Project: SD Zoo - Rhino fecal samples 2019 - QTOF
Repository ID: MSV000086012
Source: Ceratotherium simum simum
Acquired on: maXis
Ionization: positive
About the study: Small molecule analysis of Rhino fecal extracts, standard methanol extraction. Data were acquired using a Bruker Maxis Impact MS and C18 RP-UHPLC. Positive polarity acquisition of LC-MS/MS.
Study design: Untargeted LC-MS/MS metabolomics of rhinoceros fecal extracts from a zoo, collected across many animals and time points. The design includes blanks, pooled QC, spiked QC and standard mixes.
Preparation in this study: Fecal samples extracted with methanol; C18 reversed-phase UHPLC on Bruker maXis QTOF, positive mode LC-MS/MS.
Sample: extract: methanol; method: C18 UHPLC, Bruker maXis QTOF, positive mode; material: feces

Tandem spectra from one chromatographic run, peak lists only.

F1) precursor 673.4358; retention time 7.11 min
133.0872 ... 7
237.1128 ... 3
295.1493 ... 4
325.1683 ... 3
333.1909 ... 4
371.1790 ... 3
453.2617 ... 3
630.4121 ... 3
670.4078 ... 3
670.5043 ... 4
671.3273 ... 6
671.3893 ... 3
671.4764 ... 5
673.4336 ... 100

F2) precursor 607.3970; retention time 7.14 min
89.0610 ... 6
123.0429 ... 3
133.0877 ... 5
135.1176 ... 3
137.0592 ... 4
165.0954 ... 3
175.1041 ... 4
195.1018 ... 5
225.1125 ... 3
247.1735 ... 3
277.2212 ... 4
339.1588 ... 3
345.2453 ... 4
461.3817 ... 3
467.2669 ... 3
604.0493 ... 6
605.4315 ... 49
607.3936 ... 100

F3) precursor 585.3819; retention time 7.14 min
81.0718 ... 3
89.0617 ... 7
95.0849 ... 4
105.0708 ... 4
177.1149 ... 5
237.1128 ... 4
275.2047 ... 8
283.1213 ... 4
343.2236 ... 5
383.2971 ... 3
465.3337 ... 4
569.3488 ... 4
569.4224 ... 3
582.2778 ... 3
583.2668 ... 3
583.3577 ... 4
583.3985 ... 3
585.3810 ... 100

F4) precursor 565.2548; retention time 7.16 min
123.0430 ... 2
133.0879 ... 4
191.0692 ... 2
193.1293 ... 2
209.0802 ... 2
267.1219 ... 4
269.1387 ... 3
321.2442 ... 3
373.2291 ... 2
478.2381 ... 2
479.2591 ... 4
506.2491 ... 4
507.2417 ... 2
521.2653 ... 2
537.2618 ... 3
562.4125 ... 10
563.3658 ... 41
565.2520 ... 100

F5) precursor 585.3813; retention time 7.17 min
123.0417 ... 5
133.0884 ... 7
144.0794 ... 4
149.1357 ... 4
210.1136 ... 3
280.1300 ... 3
283.1205 ... 4
289.1654 ... 3
311.1520 ... 4
321.2472 ... 4
323.1512 ... 6
325.1636 ... 4
343.2286 ... 4
373.2356 ... 4
541.3441 ... 3
582.3778 ... 4
583.3712 ... 4
585.3793 ... 100

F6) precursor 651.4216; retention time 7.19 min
89.0613 ... 2
123.0423 ... 3
133.0920 ... 3
179.0684 ... 2
188.1019 ... 2
195.1076 ... 2
209.0804 ... 2
251.0989 ... 2
311.1510 ... 2
333.1926 ... 2
343.2267 ... 3
355.1816 ... 2
371.2004 ... 2
414.1789 ... 2
648.4126 ... 2
648.4570 ... 3
649.4620 ... 5
651.4199 ... 100

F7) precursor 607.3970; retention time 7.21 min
95.0853 ... 2
102.0683 ... 4
133.0877 ... 3
151.0785 ... 2
159.1198 ... 2
173.1360 ... 2
177.1154 ... 2
237.1097 ... 2
277.2153 ... 3
311.1483 ... 4
321.2440 ... 4
323.1509 ... 2
343.2273 ... 2
373.2373 ... 2
604.3830 ... 5
605.3430 ... 3
605.4321 ... 9
607.3943 ... 100

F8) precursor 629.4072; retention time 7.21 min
89.0618 ... 2
137.0581 ... 2
144.0801 ... 2
181.0881 ... 2
183.2147 ... 2
197.0802 ... 2
235.1373 ... 2
255.1257 ... 2
283.2621 ... 2
299.2596 ... 4
321.2401 ... 2
351.2188 ... 7
353.2095 ... 2
375.2021 ... 2
626.4020 ... 2
627.3418 ... 3
627.4323 ... 18
629.4076 ... 100

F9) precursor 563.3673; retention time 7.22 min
89.0593 ... 3
124.0855 ... 2
133.0870 ... 6
137.0569 ... 1
137.1000 ... 1
177.1169 ... 4
195.1005 ... 2
263.1215 ... 1
265.1093 ... 4
267.1231 ... 3
321.2424 ... 3
463.2531 ... 2
519.2455 ... 3
523.2823 ... 7
560.3442 ... 2
560.8596 ... 2
561.4020 ... 11
563.3663 ... 100

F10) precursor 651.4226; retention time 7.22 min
133.0875 ... 5
177.1135 ... 4
181.0862 ... 3
228.1184 ... 3
295.1247 ... 3
311.1444 ... 3
321.2460 ... 6
351.1859 ... 3
353.1721 ... 2
407.2169 ... 3
648.4621 ... 4
649.4495 ... 10
651.4182 ... 100

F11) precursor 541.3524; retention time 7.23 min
89.0614 ... 2
107.0872 ... 2
111.0810 ... 2
123.0432 ... 4
133.0868 ... 3
181.0852 ... 2
183.0682 ... 2
195.1029 ... 3
237.1194 ... 3
295.1239 ... 2
321.2459 ... 2
423.2224 ... 3
424.2222 ... 2
538.3427 ... 3
539.2727 ... 3
539.3237 ... 2
539.4055 ... 4
541.3546 ... 100

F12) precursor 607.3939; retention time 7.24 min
89.0589 ... 2
121.1047 ... 2
123.0427 ... 5
133.0897 ... 2
137.0580 ... 3
165.0542 ... 2
177.1102 ... 2
215.1460 ... 2
237.1172 ... 2
277.2221 ... 3
309.2076 ... 4
315.2033 ... 2
321.2445 ... 12
569.4183 ... 2
604.3830 ... 3
605.3597 ... 4
605.4352 ... 10
607.3938 ... 100

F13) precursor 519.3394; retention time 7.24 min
87.0451 ... 3
123.0431 ... 4
123.0833 ... 3
133.0944 ... 3
137.0596 ... 4
177.0973 ... 5
181.0837 ... 4
289.1648 ... 3
291.1232 ... 3
321.2425 ... 4
349.2071 ... 3
516.3193 ... 3
517.2641 ... 4
517.3782 ... 19
519.3391 ... 100

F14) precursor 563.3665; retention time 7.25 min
89.0562 ... 2
123.0811 ... 2
133.0913 ... 2
166.0909 ... 2
193.0879 ... 2
197.0802 ... 2
237.1228 ... 2
265.1066 ... 2
289.1664 ... 2
321.1282 ... 2
435.3291 ... 2
506.2352 ... 3
507.3160 ... 2
523.2799 ... 10
524.2842 ... 4
560.3551 ... 3
561.4097 ... 13
563.3663 ... 100

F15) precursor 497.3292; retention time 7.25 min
93.0688 ... 5
97.0695 ... 4
121.0591 ... 4
123.0440 ... 5
133.0890 ... 5
137.0578 ... 8
155.0116 ... 6
181.0864 ... 6
193.0864 ... 4
223.0938 ... 5
237.1144 ... 9
251.1274 ... 5
295.1577 ... 4
311.1466 ... 4
321.2430 ... 5
494.3129 ... 4
495.3394 ... 14
497.3251 ... 100

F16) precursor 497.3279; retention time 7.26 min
123.0431 ... 8
133.0897 ... 4
137.0586 ... 3
145.0503 ... 4
147.0859 ... 3
155.0115 ... 8
173.0247 ... 6
181.0907 ... 5
237.1104 ... 9
251.1311 ... 5
263.1378 ... 3
267.1240 ... 4
295.1541 ... 4
355.2214 ... 5
437.2242 ... 5
494.8237 ... 4
495.3495 ... 22
497.3266 ... 100

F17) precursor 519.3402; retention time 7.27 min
89.0603 ... 4
133.0876 ... 8
137.0975 ... 3
161.0979 ... 3
175.0281 ... 3
237.1169 ... 4
343.2314 ... 6
344.2263 ... 4
459.3569 ... 4
516.3261 ... 3
517.3180 ... 4
517.3737 ... 22
519.3399 ... 100

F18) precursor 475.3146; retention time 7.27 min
95.0866 ... 5
133.0846 ... 6
157.1030 ... 6
165.0940 ... 5
355.2195 ... 10
472.8076 ... 6
473.3473 ... 49
475.3120 ... 100

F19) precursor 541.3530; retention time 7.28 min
123.0431 ... 5
133.0905 ... 5
195.1010 ... 6
209.0838 ... 5
237.1110 ... 6
249.1140 ... 3
284.2982 ... 3
295.1530 ... 3
333.1921 ... 3
343.2277 ... 3
451.2146 ... 4
538.2603 ... 4
538.3446 ... 5
538.3959 ... 3
539.2604 ... 5
539.3414 ... 5
539.3801 ... 7
541.3513 ... 100

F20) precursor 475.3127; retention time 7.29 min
109.1031 ... 7
133.1031 ... 6
149.1349 ... 5
181.1151 ... 6
191.1098 ... 6
239.1753 ... 6
289.1703 ... 6
343.2225 ... 8
355.2184 ... 7
473.3077 ... 10
473.3531 ... 33
475.3146 ... 100

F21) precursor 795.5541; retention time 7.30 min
123.0426 ... 2
223.1038 ... 2
321.2426 ... 2
339.1518 ... 2
343.2272 ... 2
795.5581 ... 100

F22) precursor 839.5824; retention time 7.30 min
123.0437 ... 3
284.9791 ... 2
343.2290 ... 2
410.2234 ... 2
837.4908 ... 2
839.5824 ... 100

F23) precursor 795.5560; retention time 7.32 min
123.0452 ... 2
237.1136 ... 2
277.2216 ... 1
321.2427 ... 2
333.1733 ... 1
343.2281 ... 3
351.1864 ... 2
355.2159 ... 1
383.1944 ... 2
397.1794 ... 1
469.2592 ... 1
481.3651 ... 1
793.4221 ... 2
793.5401 ... 2
795.5557 ... 100

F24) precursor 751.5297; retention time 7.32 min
95.0863 ... 2
123.0411 ... 2
135.1191 ... 1
137.0581 ... 2
139.0758 ... 2
164.9315 ... 2
209.0827 ... 3
283.1208 ... 2
293.1467 ... 3
321.2480 ... 2
343.2166 ... 2
381.2072 ... 2
693.4962 ... 2
748.5011 ... 2
749.4099 ... 2
749.5241 ... 2
751.5306 ... 100

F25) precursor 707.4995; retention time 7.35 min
107.0855 ... 2
194.0872 ... 2
209.0830 ... 2
311.1400 ... 2
355.2197 ... 2
671.4012 ... 2
673.4344 ... 2
704.5005 ... 3
705.4625 ... 2
705.5207 ... 3
707.5018 ... 100

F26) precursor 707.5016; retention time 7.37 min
121.1033 ... 3
135.1161 ... 3
181.0828 ... 3
259.1686 ... 3
277.2200 ... 3
307.1607 ... 4
704.4137 ... 5
704.5109 ... 3
705.3676 ... 5
705.4303 ... 4
705.5028 ... 6
707.5006 ... 100

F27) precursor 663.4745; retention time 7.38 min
93.0726 ... 4
123.0428 ... 3
137.0637 ... 3
159.1181 ... 3
163.1185 ... 3
181.0842 ... 3
295.1498 ... 3
399.2221 ... 3
661.3155 ... 3
661.3731 ... 3
661.4593 ... 5
663.4742 ... 100

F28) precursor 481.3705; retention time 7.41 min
98.9854 ... 5
123.0442 ... 4
132.9871 ... 4
135.1200 ... 5
137.0586 ... 4
155.0141 ... 4
159.1197 ... 4
181.0864 ... 6
195.1050 ... 4
197.0784 ... 4
237.1138 ... 6
295.1545 ... 5
351.1776 ... 4
369.3566 ... 4
479.3354 ... 8
481.3698 ... 100

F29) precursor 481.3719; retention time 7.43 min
123.0413 ... 8
135.1166 ... 5
137.0583 ... 5
147.1207 ... 5
149.1339 ... 6
155.0122 ... 5
163.0789 ... 6
181.0854 ... 8
235.0623 ... 6
237.1171 ... 15
253.1461 ... 6
295.1523 ... 6
479.2687 ... 10
479.3126 ... 7
481.3716 ... 100

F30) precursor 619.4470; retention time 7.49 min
331.9605 ... 9
333.9546 ... 6
351.9655 ... 8
353.9595 ... 6
373.9658 ... 5
393.9799 ... 17
395.9709 ... 6
413.9793 ... 12
415.9782 ... 13
455.9951 ... 17
458.0001 ... 6
476.0003 ... 20
477.9951 ... 41
540.0150 ... 100
541.0157 ... 9
558.0272 ... 37
617.3884 ... 5
619.4471 ... 83

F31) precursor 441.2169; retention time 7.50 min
107.0849 ... 60
109.0662 ... 42
121.1041 ... 37
123.1174 ... 44
139.0772 ... 38
149.1363 ... 40
161.1350 ... 42
177.1659 ... 40
193.0897 ... 62
195.1007 ... 71
197.0798 ... 37
201.1316 ... 40
209.0818 ... 79
237.1162 ... 100
251.1268 ... 40
255.1203 ... 36
351.1880 ... 40
439.2356 ... 46

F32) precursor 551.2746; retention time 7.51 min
89.0610 ... 4
93.0721 ... 3
119.0860 ... 3
193.0878 ... 4
296.1596 ... 3
309.1283 ... 2
347.2169 ... 2
351.1903 ... 3
462.2609 ... 4
521.2610 ... 4
522.2679 ... 4
523.2769 ... 4
525.2543 ... 5
549.2655 ... 10
549.3679 ... 5
551.2723 ... 100

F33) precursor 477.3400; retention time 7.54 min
107.0870 ... 20
119.0897 ... 17
177.0936 ... 20
193.0887 ... 31
197.0862 ... 18
209.0816 ... 27
237.1124 ... 22
303.1956 ... 18
387.3235 ... 22
475.2976 ... 22
475.3410 ... 45
477.3409 ... 100

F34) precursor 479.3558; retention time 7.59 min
121.1049 ... 3
123.0404 ... 7
133.0989 ... 4
139.0765 ... 6
179.0684 ... 6
237.1070 ... 4
251.1262 ... 6
309.1740 ... 4
477.3383 ... 12
479.3560 ... 100

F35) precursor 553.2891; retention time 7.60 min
123.0428 ... 5
165.0581 ... 3
177.0941 ... 4
181.0912 ... 3
195.0998 ... 3
237.1122 ... 3
462.2474 ... 8
510.2352 ... 4
523.2734 ... 5
525.2561 ... 3
525.2906 ... 5
535.2714 ... 7
536.2720 ... 4
537.2864 ... 3
550.6319 ... 3
551.2703 ... 30
551.3757 ... 10
553.2875 ... 100

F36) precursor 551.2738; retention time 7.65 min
449.2062 ... 1
450.2465 ... 1
454.2385 ... 2
463.2580 ... 1
477.2375 ... 1
478.2429 ... 15
479.2475 ... 7
480.2517 ... 1
491.2487 ... 2
492.2567 ... 2
505.2626 ... 1
509.2591 ... 3
522.2600 ... 1
523.2736 ... 4
524.2852 ... 3
533.2590 ... 2
536.2570 ... 2
551.2726 ... 100

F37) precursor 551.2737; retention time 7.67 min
422.2532 ... 2
423.2590 ... 1
454.2407 ... 3
463.2172 ... 1
463.2492 ... 1
464.2623 ... 1
477.2677 ... 1
478.2441 ... 20
479.2454 ... 5
480.2525 ... 2
492.2542 ... 1
523.2762 ... 4
524.2855 ... 2
533.2645 ... 4
534.2657 ... 1
536.2624 ... 1
549.3629 ... 1
551.2732 ... 100

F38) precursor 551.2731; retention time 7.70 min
422.2515 ... 2
449.2007 ... 2
450.2463 ... 1
454.2444 ... 3
463.2512 ... 2
478.2430 ... 26
479.2495 ... 9
480.2530 ... 2
491.2513 ... 2
492.2528 ... 2
495.2871 ... 2
522.2333 ... 2
523.2750 ... 6
524.2803 ... 3
533.2641 ... 3
535.2765 ... 4
536.2438 ... 2
551.2733 ... 100

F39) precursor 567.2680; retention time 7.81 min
123.0430 ... 5
237.1144 ... 8
462.2421 ... 4
495.2819 ... 7
510.2349 ... 7
521.2509 ... 6
523.2823 ... 19
524.2496 ... 46
525.2531 ... 26
526.2604 ... 7
538.2576 ... 4
539.2716 ... 13
540.2808 ... 4
549.2655 ... 7
565.2484 ... 11
565.2846 ... 12
565.3900 ... 5
567.2691 ... 100

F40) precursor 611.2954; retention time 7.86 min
477.2331 ... 5
505.2668 ... 5
523.2784 ... 3
533.2580 ... 8
534.2677 ... 6
549.2579 ... 11
550.2626 ... 12
551.2712 ... 11
552.2816 ... 11
553.2823 ... 5
561.2573 ... 11
562.2673 ... 5
579.2678 ... 4
591.2727 ... 4
593.2845 ... 17
594.2884 ... 7
609.2796 ... 34
611.2949 ... 100

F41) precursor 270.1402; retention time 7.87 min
189.0938 ... 25
190.1029 ... 14
195.0943 ... 15
196.1013 ... 41
202.1022 ... 17
203.1107 ... 36
204.1170 ... 19
209.0924 ... 13
210.1170 ... 43
217.1099 ... 13
218.0973 ... 17
218.1333 ... 21
225.1036 ... 14
230.0992 ... 18
231.1231 ... 24
233.1192 ... 18
240.1286 ... 100
252.1297 ... 22

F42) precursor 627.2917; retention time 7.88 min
453.2373 ... 7
467.2498 ... 7
468.2579 ... 13
495.2829 ... 7
496.2883 ... 9
505.2706 ... 7
523.2785 ... 14
539.2756 ... 11
540.2805 ... 44
541.2826 ... 21
567.2680 ... 33
568.2748 ... 20
569.2753 ... 7
583.2985 ... 11
609.2802 ... 10
624.0425 ... 7
625.2737 ... 12
627.2903 ... 100

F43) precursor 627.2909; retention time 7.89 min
453.2364 ... 7
467.2504 ... 7
468.2593 ... 12
494.2386 ... 6
495.2849 ... 8
505.2639 ... 6
523.2755 ... 16
538.2676 ... 7
539.2738 ... 8
540.2798 ... 51
541.2830 ... 19
567.2682 ... 33
568.2744 ... 24
569.2770 ... 7
583.2972 ... 11
609.2805 ... 10
625.2737 ... 11
627.2894 ... 100

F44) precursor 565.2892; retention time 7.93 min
107.0875 ... 3
123.0425 ... 4
137.0616 ... 3
209.0822 ... 5
235.1349 ... 6
267.1254 ... 5
507.2464 ... 7
509.2377 ... 3
518.2731 ... 4
520.2544 ... 3
523.2802 ... 3
524.2368 ... 7
535.2459 ... 4
539.2647 ... 3
565.2876 ... 100

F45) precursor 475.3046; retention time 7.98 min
251.0506 ... 100
252.0544 ... 18
307.1127 ... 95
308.1169 ... 16
363.1767 ... 77
364.1802 ... 21
419.2421 ... 9

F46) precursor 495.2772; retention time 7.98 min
123.0811 ... 13
163.0778 ... 10
165.0611 ... 10
181.0822 ... 14
193.0903 ... 17
195.0993 ... 18
223.0954 ... 16
251.0522 ... 9
295.1580 ... 14
307.1192 ... 10
307.1610 ... 11
363.1760 ... 16
364.1828 ... 11
436.2682 ... 14
441.2191 ... 69
442.2243 ... 12
493.3351 ... 20
495.2784 ... 100

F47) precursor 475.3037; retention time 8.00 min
251.0505 ... 100
252.0549 ... 13
307.1137 ... 85
308.1167 ... 19
363.1765 ... 70
364.1795 ... 18
419.2403 ... 4

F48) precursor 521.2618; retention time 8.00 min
434.2521 ... 2
449.2753 ... 2
462.2483 ... 5
463.2541 ... 1
493.2641 ... 3
494.2684 ... 1
519.2681 ... 30
521.2618 ... 100

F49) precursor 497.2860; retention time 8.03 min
121.0647 ... 6
123.0428 ... 5
179.0689 ... 5
181.0861 ... 4
193.0856 ... 9
235.1013 ... 4
235.1295 ... 5
237.1110 ... 12
279.1237 ... 4
295.1572 ... 5
325.1668 ... 4
437.2211 ... 4
441.2217 ... 27
442.2242 ... 8
443.2246 ... 4
495.2784 ... 13
495.3517 ... 6
497.2850 ... 100

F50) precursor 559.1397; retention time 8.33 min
121.0651 ... 5
123.0397 ... 4
181.0873 ... 5
196.1030 ... 3
197.0809 ... 6
223.0995 ... 4
237.1093 ... 6
239.0883 ... 4
239.1252 ... 3
277.1444 ... 4
295.1566 ... 6
301.0604 ... 6
301.2194 ... 3
356.0744 ... 4
557.2784 ... 3
557.4269 ... 3
559.1386 ... 100

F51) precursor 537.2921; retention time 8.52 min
179.0717 ... 3
193.0876 ... 4
195.1012 ... 4
237.1109 ... 10
251.1237 ... 4
295.1539 ... 4
307.1538 ... 4
311.1526 ... 4
437.2795 ... 5
507.2858 ... 4
508.2441 ... 4
509.2992 ... 9
510.3011 ... 4
534.3561 ... 3
535.2145 ... 3
535.2790 ... 37
535.3904 ... 4
537.2916 ... 100

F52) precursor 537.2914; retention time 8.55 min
111.0807 ... 3
121.0644 ... 3
123.0412 ... 6
137.0575 ... 7
139.0777 ... 5
181.0839 ... 4
193.0813 ... 3
195.1018 ... 4
237.1151 ... 4
242.8528 ... 4
295.1582 ... 4
309.1715 ... 3
508.2555 ... 5
509.2611 ... 3
509.3057 ... 7
535.2744 ... 37
535.3969 ... 5
537.2921 ... 100

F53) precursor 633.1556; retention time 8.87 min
80.9520 ... 4
121.0618 ... 4
123.0420 ... 7
137.0587 ... 6
179.0706 ... 5
181.0836 ... 6
184.8918 ... 6
195.1019 ... 6
237.1143 ... 9
255.1211 ... 8
267.1270 ... 6
295.1531 ... 4
323.1550 ... 4
327.1435 ... 4
329.1587 ... 4
357.0711 ... 4
631.4601 ... 4
633.1579 ... 100

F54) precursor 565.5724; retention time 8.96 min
123.0424 ... 17
137.0590 ... 7
147.0053 ... 8
181.0830 ... 8
223.0938 ... 9
233.1193 ... 7
237.1108 ... 7
281.2986 ... 29
282.2822 ... 98
283.2855 ... 25
299.3088 ... 17
300.3089 ... 7
309.3325 ... 15
310.3154 ... 100
311.3174 ... 14
321.1341 ... 7
327.3410 ... 23
563.3682 ... 12

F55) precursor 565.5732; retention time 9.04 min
123.0449 ... 8
193.0824 ... 6
205.0853 ... 6
209.0794 ... 5
223.0972 ... 6
237.1121 ... 7
267.1232 ... 6
281.2963 ... 19
282.2834 ... 93
283.2871 ... 16
299.3070 ... 19
300.3098 ... 7
309.3297 ... 26
310.3146 ... 100
311.1490 ... 5
311.3152 ... 17
327.3397 ... 19
328.3407 ... 5

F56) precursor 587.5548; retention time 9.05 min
123.0433 ... 10
137.0581 ... 10
195.1031 ... 3
197.0893 ... 5
209.0824 ... 4
223.0964 ... 3
237.1113 ... 7
249.1125 ... 3
251.0929 ... 3
251.1268 ... 3
253.1074 ... 5
255.1249 ... 4
311.1492 ... 3
325.1711 ... 4
327.1392 ... 4
529.4422 ... 3
585.4727 ... 3
587.5527 ... 100

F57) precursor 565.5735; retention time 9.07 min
123.0437 ... 6
137.0593 ... 5
235.1394 ... 5
242.8513 ... 6
269.1400 ... 5
281.2978 ... 18
282.2817 ... 91
283.2851 ... 24
297.1331 ... 5
299.3083 ... 27
309.3287 ... 13
310.3136 ... 100
311.1446 ... 5
311.3187 ... 18
323.1519 ... 5
327.3398 ... 27
328.3416 ... 8
565.5791 ... 7

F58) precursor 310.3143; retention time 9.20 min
88.0787 ... 48
95.0863 ... 79
97.1060 ... 59
109.0999 ... 51
121.1026 ... 76
123.0834 ... 48
135.1181 ... 54
163.0721 ... 73
165.0558 ... 50
181.0879 ... 83
237.1127 ... 92
251.1267 ... 100

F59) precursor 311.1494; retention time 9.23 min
69.0690 ... 61
97.1020 ... 34
102.0923 ... 38
109.1002 ... 33
114.0934 ... 34
121.1003 ... 59
123.0427 ... 37
137.0586 ... 47
145.0996 ... 32
159.1180 ... 31
179.0695 ... 87
181.0869 ... 35
221.1182 ... 32
235.1335 ... 35
237.1113 ... 100
251.1279 ... 91
253.1410 ... 37
309.1368 ... 59

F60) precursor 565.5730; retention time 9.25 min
179.0671 ... 3
237.1079 ... 3
251.1303 ... 3
281.2973 ... 17
282.2821 ... 85
283.2858 ... 17
299.3083 ... 20
300.3150 ... 4
309.3351 ... 14
310.3140 ... 100
311.3172 ... 23
327.3403 ... 22
328.3463 ... 5
565.5741 ... 9

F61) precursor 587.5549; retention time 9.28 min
121.0649 ... 3
123.0437 ... 4
137.0586 ... 4
181.0880 ... 3
195.0984 ... 2
197.0823 ... 3
209.0827 ... 2
251.1276 ... 2
253.1085 ... 3
253.1442 ... 2
267.1272 ... 2
277.1093 ... 2
297.1360 ... 3
311.1528 ... 2
313.1581 ... 3
329.1596 ... 3
585.3099 ... 3
587.5551 ... 100

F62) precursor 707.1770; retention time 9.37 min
123.0404 ... 3
123.0796 ... 3
181.0833 ... 3
184.8909 ... 2
195.0974 ... 3
197.0813 ... 5
223.0961 ... 3
251.1248 ... 3
300.0652 ... 2
311.1503 ... 3
327.1507 ... 2
355.0723 ... 3
357.0685 ... 5
369.1945 ... 3
385.1866 ... 2
397.1801 ... 2
421.2295 ... 2
707.1765 ... 100

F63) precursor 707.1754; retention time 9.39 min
123.0456 ... 3
184.8914 ... 2
197.0802 ... 2
223.0625 ... 3
237.1121 ... 2
239.1256 ... 2
281.0545 ... 2
299.0684 ... 2
311.1508 ... 2
323.1486 ... 2
353.1898 ... 2
355.0747 ... 4
357.0720 ... 4
361.0304 ... 2
373.1064 ... 2
385.1880 ... 2
705.5004 ... 2
707.1746 ... 100

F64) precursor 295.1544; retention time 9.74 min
123.0433 ... 15
123.0831 ... 7
163.0733 ... 5
165.0868 ... 5
177.0919 ... 6
179.0699 ... 100
195.0982 ... 21
207.0967 ... 5
235.0975 ... 19
237.1107 ... 80
238.1174 ... 6
239.0930 ... 5
293.1378 ... 11
295.1534 ... 17

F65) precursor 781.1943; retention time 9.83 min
123.0413 ... 3
193.0859 ... 3
195.1004 ... 3
237.1108 ... 4
265.1054 ... 2
267.1249 ... 3
285.0105 ... 2
299.0644 ... 3
323.1525 ... 2
355.0789 ... 4
356.0755 ... 3
357.0698 ... 3
360.0344 ... 2
361.0282 ... 2
367.1734 ... 2
383.2114 ... 2
423.2392 ... 2
781.1935 ... 100

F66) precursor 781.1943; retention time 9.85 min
123.0422 ... 6
181.0847 ... 6
193.0842 ... 4
197.0788 ... 5
209.0795 ... 6
223.0653 ... 4
223.0963 ... 5
255.1179 ... 5
309.1298 ... 4
311.1472 ... 8
355.0715 ... 5
356.0756 ... 5
357.0740 ... 5
358.0715 ... 4
360.0320 ... 4
385.1864 ... 5
425.2154 ... 7
781.1937 ... 100

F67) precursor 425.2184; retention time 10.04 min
123.0428 ... 44
123.0796 ... 16
137.0591 ... 16
165.0526 ... 15
177.0895 ... 20
179.0691 ... 58
181.0866 ... 37
193.0859 ... 14
195.0990 ... 46
209.0826 ... 13
223.0962 ... 19
235.1303 ... 16
237.1109 ... 100
277.1470 ... 16
295.1564 ... 61
307.1567 ... 15
367.2137 ... 16
425.2177 ... 36

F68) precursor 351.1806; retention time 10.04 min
121.0645 ... 6
123.0431 ... 16
163.0758 ... 8
179.0700 ... 12
181.0862 ... 12
193.0845 ... 16
209.0786 ... 11
221.1206 ... 8
233.1128 ... 8
235.0977 ... 63
236.0999 ... 9
237.1089 ... 15
291.1576 ... 11
293.1363 ... 100
294.1433 ... 10
295.1555 ... 6
349.1726 ... 14
351.1824 ... 40

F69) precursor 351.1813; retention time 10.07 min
80.9477 ... 8
123.0416 ... 25
179.0700 ... 27
179.1081 ... 12
181.0846 ... 15
193.0826 ... 19
209.0795 ... 12
221.1186 ... 8
223.0990 ... 9
233.1164 ... 8
235.0968 ... 75
237.1132 ... 12
251.1304 ... 12
291.1237 ... 11
293.1382 ... 100
294.1415 ... 14
349.1963 ... 23
351.1805 ... 53

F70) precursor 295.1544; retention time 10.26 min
90.9755 ... 4
123.0429 ... 19
137.0582 ... 4
177.0889 ... 4
179.0694 ... 93
180.0731 ... 12
181.0820 ... 9
195.1003 ... 17
196.1061 ... 3
205.0864 ... 3
221.1175 ... 3
235.0951 ... 27
235.1306 ... 8
236.1006 ... 5
237.1115 ... 100
238.1135 ... 8
293.1397 ... 16
295.1555 ... 15

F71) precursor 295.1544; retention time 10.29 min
123.0422 ... 17
123.0818 ... 3
163.0733 ... 4
179.0688 ... 100
180.0742 ... 3
181.0890 ... 4
186.2312 ... 3
195.1013 ... 26
207.1017 ... 4
221.1153 ... 3
235.0958 ... 18
235.1331 ... 7
236.1005 ... 5
237.1127 ... 88
238.1175 ... 7
293.1367 ... 7
293.1773 ... 7
295.1505 ... 18

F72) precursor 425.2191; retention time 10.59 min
121.0636 ... 17
123.0420 ... 27
177.0899 ... 15
179.0677 ... 40
179.1068 ... 14
181.0850 ... 26
193.0854 ... 32
195.1002 ... 35
209.0810 ... 15
221.1160 ... 14
235.1320 ... 23
237.1118 ... 100
251.1277 ... 19
277.1447 ... 14
295.1544 ... 40
423.2008 ... 20
423.2354 ... 14
425.2166 ... 24

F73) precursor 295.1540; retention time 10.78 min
90.9769 ... 16
123.0423 ... 17
137.0591 ... 5
158.9630 ... 8
165.0530 ... 5
179.0693 ... 100
180.0709 ... 7
181.0846 ... 5
195.1011 ... 29
221.1159 ... 5
223.0942 ... 6
235.0965 ... 27
235.1341 ... 7
237.1117 ... 94
238.1128 ... 7
293.1402 ... 14
293.1753 ... 7
295.1550 ... 23

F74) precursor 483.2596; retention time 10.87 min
123.0418 ... 61
137.0589 ... 20
163.0746 ... 23
179.0693 ... 28
181.0845 ... 35
195.0999 ... 41
197.0795 ... 19
209.0783 ... 20
223.0959 ... 31
235.1325 ... 31
237.1111 ... 100
251.1280 ... 38
267.1208 ... 20
293.1390 ... 27
295.1539 ... 67
351.1786 ... 20
481.2531 ... 34
483.2588 ... 28
